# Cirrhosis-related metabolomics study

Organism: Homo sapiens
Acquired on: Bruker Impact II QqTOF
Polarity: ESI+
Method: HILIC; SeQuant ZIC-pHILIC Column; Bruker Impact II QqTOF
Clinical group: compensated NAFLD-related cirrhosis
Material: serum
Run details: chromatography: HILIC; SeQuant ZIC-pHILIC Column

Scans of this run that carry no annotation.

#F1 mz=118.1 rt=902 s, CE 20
15-100%: 118.1.

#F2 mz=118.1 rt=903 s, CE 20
15-100%: 118.1.

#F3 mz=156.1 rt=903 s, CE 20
15-100%: 83.1,110.1. 0-15%: 93.0.

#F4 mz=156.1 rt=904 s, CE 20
15-100%: 83.1,110.1. 0-15%: 82.1,93.0,99.0,156.1.

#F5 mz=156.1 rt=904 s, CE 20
15-100%: 83.1,93.0,99.0,110.1.

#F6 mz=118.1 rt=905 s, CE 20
15-100%: 118.1.

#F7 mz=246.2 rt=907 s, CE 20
15-100%: 246.2.

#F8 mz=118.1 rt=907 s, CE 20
15-100%: 118.1.

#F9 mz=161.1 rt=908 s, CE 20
15-100%: 84.1.

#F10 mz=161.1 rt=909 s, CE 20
15-100%: 84.1.

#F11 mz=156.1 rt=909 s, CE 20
15-100%: 83.1,93.0,99.0,110.1. 0-15%: 156.1.

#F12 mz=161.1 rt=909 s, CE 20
15-100%: 84.1.

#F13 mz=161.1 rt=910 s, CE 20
15-100%: 84.1.

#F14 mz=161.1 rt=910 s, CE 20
15-100%: 84.1,130.1.

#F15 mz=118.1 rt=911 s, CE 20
15-100%: 118.1.

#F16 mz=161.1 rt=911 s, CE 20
15-100%: 84.1,98.1,130.1.

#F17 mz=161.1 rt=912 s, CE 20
15-100%: 84.1,130.1.

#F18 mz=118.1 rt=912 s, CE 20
15-100%: 118.1.

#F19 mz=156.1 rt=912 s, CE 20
15-100%: 83.1,93.0,110.1. 0-15%: 99.0.

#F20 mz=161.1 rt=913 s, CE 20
15-100%: 84.1,130.1. 0-15%: 85.1,98.1,161.1.

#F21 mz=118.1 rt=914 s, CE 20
15-100%: 118.1.

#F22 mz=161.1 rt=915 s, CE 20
15-100%: 84.1,130.1. 0-15%: 85.1,98.1.

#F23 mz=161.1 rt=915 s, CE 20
15-100%: 84.1,130.1. 0-15%: 98.1,161.1.

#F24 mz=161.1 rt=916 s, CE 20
15-100%: 84.1,130.1. 0-15%: 98.1.

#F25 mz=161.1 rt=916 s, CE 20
15-100%: 84.1,130.1. 0-15%: 98.1.

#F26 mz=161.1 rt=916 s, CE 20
15-100%: 84.1,130.1. 0-15%: 85.1,98.1,161.1.

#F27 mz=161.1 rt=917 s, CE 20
15-100%: 84.1,130.1. 0-15%: 67.1,98.1,161.1.

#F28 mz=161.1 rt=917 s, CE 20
15-100%: 84.1,98.1,130.1. 0-15%: 85.1,161.1.

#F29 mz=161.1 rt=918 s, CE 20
15-100%: 84.1,130.1. 0-15%: 98.1,116.1,161.1.

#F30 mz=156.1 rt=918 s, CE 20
15-100%: 82.1,83.1,99.0,110.1. 0-15%: 93.0.

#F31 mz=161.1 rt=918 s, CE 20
15-100%: 84.1,130.1. 0-15%: 85.1,98.1,116.1.

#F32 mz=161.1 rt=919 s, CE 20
15-100%: 84.1,130.1. 0-15%: 85.1,98.1,116.1,161.1.

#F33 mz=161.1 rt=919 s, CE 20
15-100%: 84.1,130.1. 0-15%: 67.1,85.1,98.1,161.1.

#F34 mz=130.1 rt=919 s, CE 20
15-100%: 84.1.

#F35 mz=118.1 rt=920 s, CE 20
15-100%: 118.1.

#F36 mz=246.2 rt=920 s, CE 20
15-100%: 88.1,228.2,246.2.

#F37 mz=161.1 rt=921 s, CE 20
15-100%: 84.1,130.1. 0-15%: 85.1,98.1,161.1.

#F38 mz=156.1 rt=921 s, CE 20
15-100%: 83.1,110.1. 0-15%: 93.0.

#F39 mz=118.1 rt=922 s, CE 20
15-100%: 118.1.

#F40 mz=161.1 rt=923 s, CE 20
15-100%: 84.1,130.1. 0-15%: 85.1,98.1,161.1.

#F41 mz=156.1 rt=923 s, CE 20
15-100%: 83.1,99.0,110.1,156.1.

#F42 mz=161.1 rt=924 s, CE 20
15-100%: 84.1,130.1. 0-15%: 98.1,161.1.

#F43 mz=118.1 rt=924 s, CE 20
15-100%: 118.1.

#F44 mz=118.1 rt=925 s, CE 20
15-100%: 118.1.

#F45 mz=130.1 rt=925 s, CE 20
15-100%: 84.1.

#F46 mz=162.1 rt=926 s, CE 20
15-100%: 84.1,130.1. 0-15%: 98.1.

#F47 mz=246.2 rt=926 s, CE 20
15-100%: 88.1,246.2.

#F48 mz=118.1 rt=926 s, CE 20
15-100%: 118.1.

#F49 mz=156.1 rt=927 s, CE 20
15-100%: 83.1,110.1.

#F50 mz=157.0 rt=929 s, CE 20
15-100%: 99.0,110.1.

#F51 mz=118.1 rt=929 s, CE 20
15-100%: 118.1.

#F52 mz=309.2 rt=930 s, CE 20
15-100%: 309.2.

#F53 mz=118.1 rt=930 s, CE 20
15-100%: 118.1.

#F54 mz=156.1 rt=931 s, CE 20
15-100%: 83.1,110.1.

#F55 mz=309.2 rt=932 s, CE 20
15-100%: 84.1,309.2.

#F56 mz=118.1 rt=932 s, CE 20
15-100%: 118.1.

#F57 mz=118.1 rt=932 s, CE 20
15-100%: 118.1.

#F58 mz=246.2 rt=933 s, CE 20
15-100%: 88.1,246.2.

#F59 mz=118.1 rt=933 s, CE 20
15-100%: 118.1.

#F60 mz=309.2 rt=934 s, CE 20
15-100%: 84.1,128.1,130.1,225.1,273.2,291.2,309.2.

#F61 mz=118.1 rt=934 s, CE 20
15-100%: 118.1.

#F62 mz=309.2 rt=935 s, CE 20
15-100%: 84.1,128.1,273.2,309.2.

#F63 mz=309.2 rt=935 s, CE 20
15-100%: 84.1,128.1,273.2,291.2,309.2.

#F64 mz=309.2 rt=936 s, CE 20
15-100%: 84.1,128.1,225.1,273.2,291.2,309.2.

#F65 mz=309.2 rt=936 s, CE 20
15-100%: 84.1,128.1,225.1,273.2,291.2,309.2.

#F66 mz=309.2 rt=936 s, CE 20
15-100%: 84.1,128.1,273.1,291.2,309.2.

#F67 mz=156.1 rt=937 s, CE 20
15-100%: 83.1,110.1.

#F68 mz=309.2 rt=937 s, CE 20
15-100%: 84.1,128.1,225.1,273.2,291.2,309.2.

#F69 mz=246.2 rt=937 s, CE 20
15-100%: 246.2.

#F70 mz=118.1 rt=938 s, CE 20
15-100%: 118.1.

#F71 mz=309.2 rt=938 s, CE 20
15-100%: 84.1,128.1,130.1,225.1,273.2,291.2,309.2.

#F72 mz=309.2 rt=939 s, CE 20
15-100%: 84.1,128.1,130.1,147.1,225.1,273.2,291.2,309.2.

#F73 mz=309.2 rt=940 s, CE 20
15-100%: 81.0,84.1,128.1,130.1,225.1,273.2,291.2,309.2.

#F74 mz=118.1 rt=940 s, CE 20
15-100%: 118.1.

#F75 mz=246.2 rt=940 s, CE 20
15-100%: 88.1,246.2.

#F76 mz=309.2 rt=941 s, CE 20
15-100%: 84.1,128.1,130.1,147.1,225.1,273.2,291.2,309.2.

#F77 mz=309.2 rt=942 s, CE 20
15-100%: 84.1,128.1,130.1,225.1,273.2,291.2,309.2.

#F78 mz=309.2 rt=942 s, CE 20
15-100%: 84.1,128.1,130.1,225.1,273.2,291.2,309.2.

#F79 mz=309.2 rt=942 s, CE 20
15-100%: 81.0,84.1,128.1,130.1,225.1,273.2,291.2,309.2.

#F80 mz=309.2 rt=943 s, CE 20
15-100%: 84.1,128.1,130.1,225.1,273.2,291.2,309.2.

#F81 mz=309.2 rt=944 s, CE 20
15-100%: 84.1,128.1,130.1,147.1,225.1,273.2,291.2,309.2.

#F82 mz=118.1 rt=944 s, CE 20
15-100%: 118.1.

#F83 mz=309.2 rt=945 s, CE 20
15-100%: 84.1,110.1,128.1,130.1,225.1,273.2,291.2,309.2.

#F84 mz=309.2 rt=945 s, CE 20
15-100%: 84.1,110.1,128.1,130.1,225.1,273.2,291.2,309.2.

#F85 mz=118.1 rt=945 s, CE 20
15-100%: 118.1.

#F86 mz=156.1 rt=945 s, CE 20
15-100%: 110.1.

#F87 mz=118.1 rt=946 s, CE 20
15-100%: 118.1.

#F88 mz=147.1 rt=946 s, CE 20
15-100%: 84.1.

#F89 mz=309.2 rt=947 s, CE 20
15-100%: 84.1,110.1,128.1,130.1,225.1,273.2,291.2,309.2.

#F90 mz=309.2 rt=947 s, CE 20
15-100%: 84.1,110.1,128.1,130.1,225.1,273.2,291.2,309.2.

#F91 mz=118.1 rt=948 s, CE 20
15-100%: 118.1.
